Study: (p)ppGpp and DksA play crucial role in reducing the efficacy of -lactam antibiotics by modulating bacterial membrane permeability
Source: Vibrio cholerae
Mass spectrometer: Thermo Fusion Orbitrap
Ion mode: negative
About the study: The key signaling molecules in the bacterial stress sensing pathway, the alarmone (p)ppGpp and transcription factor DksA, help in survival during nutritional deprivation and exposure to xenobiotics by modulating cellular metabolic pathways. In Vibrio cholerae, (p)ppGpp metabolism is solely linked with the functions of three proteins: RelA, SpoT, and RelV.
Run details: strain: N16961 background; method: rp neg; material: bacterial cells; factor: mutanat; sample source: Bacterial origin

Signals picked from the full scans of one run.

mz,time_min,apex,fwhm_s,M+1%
178.9490,1.41,3.0e3,12,-
91.0141,1.44,1.4e4,28,-
215.0174,1.44,1.4e4,12,-
232.8587,1.44,1.0e4,25,-
236.9994,1.44,6.9e3,14,-
448.9278,1.44,6.6e3,9,-
246.9550,1.44,5.1e3,9,-
364.0554,1.44,4.5e3,7,-
212.8846,1.44,4.3e3,19,-
226.8240,1.44,3.7e3,18,-
233.9309,1.47,3.7e4,175,-
245.9470,1.47,1.8e4,18,-
156.0301,1.47,1.4e4,16,-
90.9925,1.47,1.3e4,9,-
295.9054,1.47,6.9e3,48,-
199.9413,1.47,5.7e3,16,-
350.8584,1.47,5.6e3,85,-
91.2344,1.47,4.9e3,23,-
165.9291,1.47,4.9e3,42,-
506.9733,1.47,4.6e3,11,-
161.8940,1.47,3.9e3,7,-
338.8593,1.47,3.4e3,11,-
118.9267,1.50,1.4e4,186,-
275.9974,1.50,7.2e3,12,-
186.8976,1.50,6.1e3,30,-
179.9811,1.50,5.5e3,140,-
363.0481,1.50,4.6e3,12,-
244.8846,1.50,4.1e3,67,-
213.8831,1.50,4.1e3,23,-
196.8849,1.50,3.9e3,21,-
334.8804,1.50,3.4e3,12,-
115.0147,1.50,3.2e3,23,-
226.9093,1.53,2.0e4,14,-
260.9164,1.53,1.5e4,32,-
208.9345,1.53,9.8e3,44,-
416.8469,1.53,8.3e3,21,-
369.8439,1.53,6.0e3,46,-
141.0556,1.53,5.5e3,57,-
232.9148,1.53,4.3e3,19,-
352.8538,1.56,3.2e4,85,-
134.8647,1.56,2.4e4,42,-
219.8627,1.56,9.3e3,65,-
188.9331,1.56,7.9e3,177,-
396.8913,1.56,7.2e3,58,-
324.8810,1.56,6.7e3,67,-
228.9047,1.56,6.4e3,19,-
247.8926,1.56,5.7e3,11,-
377.8440,1.56,5.3e3,58,-
312.9268,1.56,4.3e3,12,-
111.0086,1.59,3.7e4,16,-
245.8948,1.59,3.1e4,14,-
179.9362,1.59,3.0e4,172,-
224.9214,1.59,1.9e4,166,-
216.8804,1.59,1.7e4,21,-
259.0073,1.59,1.7e4,14,-
309.8565,1.59,1.6e4,42,-
257.0435,1.59,1.2e4,12,-
213.0017,1.59,1.2e4,14,-
142.9985,1.59,1.2e4,11,-
149.0454,1.59,1.1e4,12,-
136.8630,1.59,1.0e4,9,-
167.0210,1.59,9.4e3,9,-
311.8520,1.59,6.8e3,23,-
302.8989,1.59,6.5e3,69,-
218.8760,1.59,6.4e3,14,-
170.8332,1.59,6.2e3,11,-
187.0248,1.59,5.9e3,12,-
248.9785,1.59,5.5e3,11,-
163.9135,1.59,5.0e3,39,-
153.8999,1.59,4.6e3,62,-
343.8936,1.59,4.5e3,11,-
159.8867,1.59,4.4e3,12,-
261.8661,1.59,4.2e3,14,-
324.8464,1.59,4.2e3,12,-
392.8686,1.59,3.5e3,9,-
221.0667,1.62,2.7e4,12,-
169.0118,1.62,2.0e4,16,-
241.8991,1.62,1.5e4,25,-
357.9242,1.62,1.4e4,14,-
242.8876,1.62,1.3e4,83,-
198.9364,1.62,1.2e4,88,-
280.9893,1.62,1.0e4,16,-
424.8182,1.62,9.1e3,67,-
284.0626,1.62,9.0e3,14,-
173.0089,1.62,8.9e3,18,-
102.9334,1.62,7.5e3,74,-
182.9193,1.62,6.9e3,18,-
319.9838,1.62,5.1e3,7,-
263.8632,1.62,3.3e3,12,-
245.1144,1.64,1.2e4,14,-
263.9578,1.64,9.2e3,12,-
232.0828,1.64,5.7e3,21,-
263.8557,1.64,5.0e3,39,-
133.0506,1.64,4.1e3,14,-
220.8452,1.64,4.1e3,44,-
152.9253,1.64,3.9e3,23,-
363.8927,1.64,3.6e3,16,-
243.0624,1.67,8.1e3,16,-
366.0709,1.67,7.5e3,18,-
240.9028,1.67,6.2e3,129,-
244.1304,1.67,4.6e3,14,-
173.0567,1.67,4.2e3,9,-
257.9137,1.70,2.8e4,172,-
370.9309,1.70,6.3e3,9,-
318.1309,1.70,5.0e3,9,-
322.9404,1.70,3.7e3,9,-
201.1132,1.70,3.0e3,23,-
181.0367,1.73,3.0e4,11,-
171.0079,1.73,2.4e4,9,-
325.9593,1.73,2.4e4,12,-
287.9964,1.73,2.2e4,12,-
260.9774,1.73,1.8e4,12,-
415.9287,1.73,1.1e4,9,-
304.9866,1.73,6.5e3,11,-
135.0499,1.73,6.5e3,7,-
283.9134,1.73,6.4e3,50,-
262.9745,1.73,6.2e3,9,-
354.0433,1.73,6.2e3,7,-
290.8741,1.73,5.8e3,12,-
135.0164,1.73,4.9e3,7,-
162.9334,1.73,3.9e3,21,-
277.9585,1.73,3.8e3,9,-
250.9211,1.73,3.4e3,34,-
347.9413,1.76,3.5e4,11,-
229.8743,1.76,3.3e4,67,-
92.0252,1.76,3.0e4,12,-
192.9898,1.76,2.7e4,12,-
275.8798,1.76,2.4e4,156,-
335.8911,1.76,2.2e4,67,-
91.0141,1.76,1.7e4,21,-
173.0091,1.76,1.6e4,12,-
236.9565,1.76,1.5e4,9,-
264.0740,1.76,1.4e4,9,-
234.9562,1.76,1.4e4,11,-
292.9883,1.76,1.3e4,9,-
90.9928,1.76,1.2e4,41,-
302.9436,1.76,1.2e4,9,-
194.9868,1.76,1.1e4,11,-
277.9676,1.76,1.0e4,12,-
332.9768,1.76,9.9e3,9,-
185.9939,1.76,9.2e3,11,-
277.8769,1.76,8.7e3,73,-
393.9467,1.76,8.7e3,11,-
286.0559,1.76,8.4e3,9,-
397.9236,1.76,7.7e3,11,-
304.9440,1.76,7.6e3,11,-
238.9518,1.76,7.3e3,7,-
198.0269,1.76,7.2e3,9,-
348.9494,1.76,7.0e3,9,-
316.9992,1.76,6.8e3,9,-
282.9622,1.76,6.7e3,9,-
173.0053,1.76,6.4e3,11,-
254.9902,1.76,6.3e3,9,-
209.9354,1.76,5.6e3,142,-
264.9893,1.76,5.1e3,7,-
307.8959,1.76,4.7e3,154,-
159.8938,1.76,4.6e3,117,-
217.8501,1.76,4.4e3,39,-
183.9131,1.76,3.9e3,19,-
411.8812,1.76,2.9e3,18,-
196.0227,1.79,3.6e4,12,-
213.0129,1.79,1.7e4,12,-
231.8713,1.79,1.4e4,35,-
272.9579,1.79,1.4e4,14,-
130.0508,1.79,1.1e4,191,-
256.8933,1.79,1.0e4,157,-
288.8770,1.79,7.2e3,11,-
178.0734,1.79,6.6e3,11,-
286.9084,1.79,5.8e3,147,-
231.9436,1.79,5.2e3,16,-
150.0420,1.79,4.7e3,12,-
275.9594,1.79,4.0e3,7,-
231.0987,1.79,3.9e3,16,-
372.0705,1.79,3.8e3,16,-
685.1551,1.82,8.9e3,28,-
91.2347,1.82,5.3e3,58,-
292.8703,1.82,4.4e3,44,-
146.9232,1.85,3.3e4,14,-
243.0988,1.85,2.9e4,21,-
160.0614,1.85,2.5e4,12,-
288.1203,1.85,1.8e4,14,-
700.0777,1.85,4.4e3,18,-
257.9549,1.85,3.3e3,16,-
226.9007,1.85,2.8e3,18,-
305.9318,1.88,3.3e4,11,-
205.9359,1.88,1.9e4,81,-
275.8453,1.88,1.6e4,9,-
337.8538,1.88,8.2e3,9,-
355.9140,1.88,7.1e3,9,-
276.9783,1.88,6.0e3,11,-
174.9594,1.88,5.5e3,7,-
301.9373,1.88,5.4e3,9,-
244.9856,1.88,3.7e3,16,-
373.9190,1.88,3.1e3,7,-
156.0301,1.88,2.8e3,14,-
172.9622,1.91,1.9e4,11,-
277.9369,1.91,1.9e4,11,-
250.9787,1.91,1.5e4,11,-
161.0091,1.91,1.5e4,9,-
277.8424,1.91,1.5e4,11,-
335.8567,1.91,1.4e4,9,-
327.9138,1.91,1.3e4,11,-
216.8804,1.91,1.2e4,34,-
252.9969,1.91,1.1e4,9,-
248.9834,1.91,1.0e4,9,-
101.9408,1.91,9.7e3,92,-
296.9147,1.91,9.3e3,9,-
214.9286,1.91,8.1e3,9,-
167.8366,1.91,7.7e3,37,-
272.9608,1.91,7.3e3,7,-
262.9347,1.91,6.5e3,7,-
395.9013,1.91,6.5e3,9,-
326.9609,1.91,6.1e3,14,-
492.8056,1.91,5.2e3,55,-
312.9493,1.91,4.2e3,7,-
267.9689,1.91,3.9e3,7,-
367.9066,1.91,3.9e3,32,-
368.9995,1.91,3.8e3,25,-
437.8313,1.91,3.7e3,9,-
91.0140,1.94,1.7e4,44,-
146.9612,1.94,1.2e4,14,-
98.9557,1.94,9.4e3,161,-
159.0298,1.94,9.2e3,18,-
244.9617,1.94,9.2e3,11,-
262.9119,1.94,6.2e3,142,-
297.9008,1.94,6.0e3,67,-
191.9318,1.94,5.0e3,42,-
377.8962,1.94,4.8e3,9,-
218.8761,1.94,4.5e3,32,-
260.9341,1.94,4.3e3,9,-
247.8925,1.94,3.5e3,23,-
159.8867,1.94,3.4e3,18,-
134.0471,1.97,3.0e4,90,-
163.9413,1.97,2.1e4,166,-
112.9991,1.97,1.6e4,90,-
164.9474,1.97,1.1e4,149,-
195.9679,1.97,7.6e3,150,-
162.8933,1.97,7.4e3,88,-
375.8436,1.97,6.6e3,30,-
234.8558,1.97,6.0e3,64,-
617.2248,1.97,3.5e3,69,-
307.8562,2.00,1.9e4,87,-
323.9004,2.00,1.0e4,67,-
237.9078,2.00,7.1e3,34,-
211.9145,2.00,5.2e3,60,-
269.9065,2.00,4.4e3,46,-
365.8493,2.00,4.0e3,21,-
152.9253,2.00,4.0e3,30,-
343.9063,2.00,3.3e3,18,-
433.8369,2.00,2.9e3,11,-
137.0355,2.03,1.6e4,12,-
275.9188,2.03,1.2e4,131,-
261.8512,2.03,1.0e4,88,-
208.9316,2.03,7.4e3,142,-
223.9629,2.03,6.6e3,166,-
257.8567,2.03,3.5e3,18,-
257.9189,2.03,3.3e3,42,-
393.8499,2.03,3.1e3,19,-
146.9232,2.06,3.4e4,46,-
245.8949,2.06,2.7e4,34,-
207.9187,2.06,1.9e4,172,-
420.8413,2.06,1.5e4,62,-
209.9190,2.06,1.4e4,87,-
187.8736,2.06,1.3e4,55,-
267.9995,2.06,1.2e4,7,-
356.8308,2.06,1.1e4,65,-
314.0050,2.06,9.9e3,7,-
163.8973,2.06,9.8e3,80,-
232.9319,2.06,9.7e3,131,-
328.9039,2.06,9.7e3,60,-
325.9012,2.06,6.4e3,69,-
196.9438,2.06,6.3e3,57,-
173.1182,2.06,5.3e3,64,-
231.9436,2.06,4.5e3,25,-
330.8994,2.06,4.5e3,30,-
203.8444,2.06,4.2e3,50,-
177.8447,2.06,4.2e3,32,-
297.8618,2.06,4.1e3,19,-
438.5842,2.06,3.8e3,23,-
141.0192,2.06,3.4e3,27,-
282.8801,2.06,3.1e3,21,-
201.1133,2.06,2.7e3,21,-
188.0564,2.09,2.9e4,12,-
134.8647,2.09,2.2e4,124,-
203.9366,2.09,1.2e4,64,-
182.9193,2.09,7.6e3,37,-
215.1038,2.09,6.4e3,18,-
213.8732,2.09,5.7e3,145,-
169.8337,2.09,5.7e3,32,-
146.9311,2.09,5.2e3,21,-
391.8879,2.09,4.6e3,50,-
361.8724,2.09,4.5e3,57,-
343.8673,2.09,4.4e3,21,-
88.0120,2.09,4.1e3,19,-
212.8847,2.09,4.0e3,25,-
169.0869,2.09,3.1e3,57,-
102.9486,2.12,1.2e4,179,-
163.8468,2.12,8.5e3,58,-
171.1026,2.12,5.6e3,96,-
398.0486,2.12,5.5e3,14,-
378.0709,2.12,5.0e3,34,-
199.8869,2.12,4.9e3,48,-
320.8865,2.12,4.8e3,58,-
392.8685,2.12,4.7e3,28,-
188.8613,2.12,4.6e3,23,-
117.9357,2.15,4.6e3,111,-
193.0354,2.15,4.5e3,44,-
291.8747,2.15,3.9e3,18,-
363.8930,2.15,3.6e3,28,-
263.9556,2.15,3.6e3,35,-
99.0086,2.18,3.5e4,12,-
174.9779,2.18,1.9e4,9,-
241.8839,2.18,1.8e4,9,-
216.9442,2.18,1.8e4,9,-
226.0156,2.18,1.3e4,14,-
200.9717,2.18,1.2e4,9,-
278.9321,2.18,1.0e4,7,-
204.9934,2.18,9.7e3,9,-
223.9789,2.18,8.4e3,9,-
421.8836,2.18,5.9e3,67,-
144.0301,2.18,5.5e3,16,-
82.0660,2.18,4.8e3,14,-
155.8655,2.18,4.4e3,28,-
233.9352,2.18,4.3e3,18,-
195.8552,2.18,4.1e3,27,-
373.2093,2.18,3.6e3,9,-
282.9708,2.18,3.4e3,9,-
151.0260,2.20,2.2e4,11,-
277.8609,2.20,1.9e4,9,-
279.8579,2.20,1.8e4,9,-
329.9295,2.20,1.4e4,9,-
243.8813,2.20,1.3e4,7,-
311.9244,2.20,1.2e4,9,-
126.0559,2.20,1.2e4,11,-
232.9884,2.20,1.1e4,9,-
274.9764,2.20,1.0e4,9,-
251.9131,2.20,1.0e4,7,-
233.9469,2.20,9.8e3,12,-
218.9445,2.20,8.4e3,7,-
185.8656,2.20,7.3e3,37,-
397.9167,2.20,7.0e3,9,-
153.8685,2.20,6.2e3,30,-
196.9599,2.20,5.6e3,7,-
325.0891,2.20,5.6e3,9,-
291.8838,2.20,5.1e3,58,-
194.8557,2.20,5.0e3,32,-
378.8695,2.20,4.8e3,7,-
197.8522,2.20,4.3e3,25,-
139.0015,2.20,4.1e3,9,-
223.9021,2.23,4.8e3,69,-
158.8466,2.23,4.3e3,12,-
261.8133,2.23,3.8e3,12,-
143.9353,2.26,1.3e4,172,-
119.9074,2.26,9.0e3,41,-
308.0989,2.26,8.4e3,14,-
220.1469,2.26,8.0e3,154,-
554.1234,2.26,7.3e3,14,-
303.0948,2.26,4.5e3,11,-
387.1146,2.26,3.4e3,37,-
95.0249,2.26,2.6e3,11,-
236.9296,2.29,2.3e4,173,-
187.9418,2.29,1.7e4,119,-
173.9261,2.29,1.2e4,166,-
147.0298,2.29,1.1e4,12,-
365.8839,2.29,8.1e3,62,-
389.0789,2.29,7.7e3,12,-
91.2350,2.29,6.9e3,23,-
488.8288,2.29,6.8e3,111,-
76.0119,2.29,6.5e3,145,-
439.8886,2.29,6.4e3,58,-
163.9287,2.29,6.1e3,170,-
370.8864,2.29,5.8e3,28,-
257.0893,2.29,5.8e3,9,-
327.8594,2.29,5.7e3,64,-
320.0840,2.29,5.5e3,21,-
403.8787,2.29,4.6e3,51,-
135.0305,2.29,4.5e3,28,-
104.9282,2.29,3.8e3,14,-
357.8729,2.29,3.4e3,30,-
511.7924,2.29,3.4e3,12,-
247.8849,2.29,2.9e3,9,-
327.9212,2.29,2.4e3,9,-
150.9828,2.32,1.7e4,170,-
342.0961,2.32,9.2e3,18,-
342.8250,2.32,5.0e3,96,-
437.8315,2.32,4.5e3,19,-
334.8804,2.32,4.1e3,21,-
443.8311,2.32,4.0e3,9,-
329.8385,2.32,3.8e3,12,-
411.8813,2.32,3.8e3,25,-
248.8872,2.32,2.9e3,12,-
346.0560,2.35,1.3e4,28,-
218.0670,2.35,8.7e3,12,-
223.8395,2.35,8.5e3,67,-
392.9766,2.35,7.4e3,7,-
146.9340,2.35,4.9e3,90,-
74.0245,2.35,3.1e3,21,-
324.9892,2.38,1.3e4,11,-
316.0416,2.38,1.3e4,11,-
129.9362,2.38,1.2e4,101,-
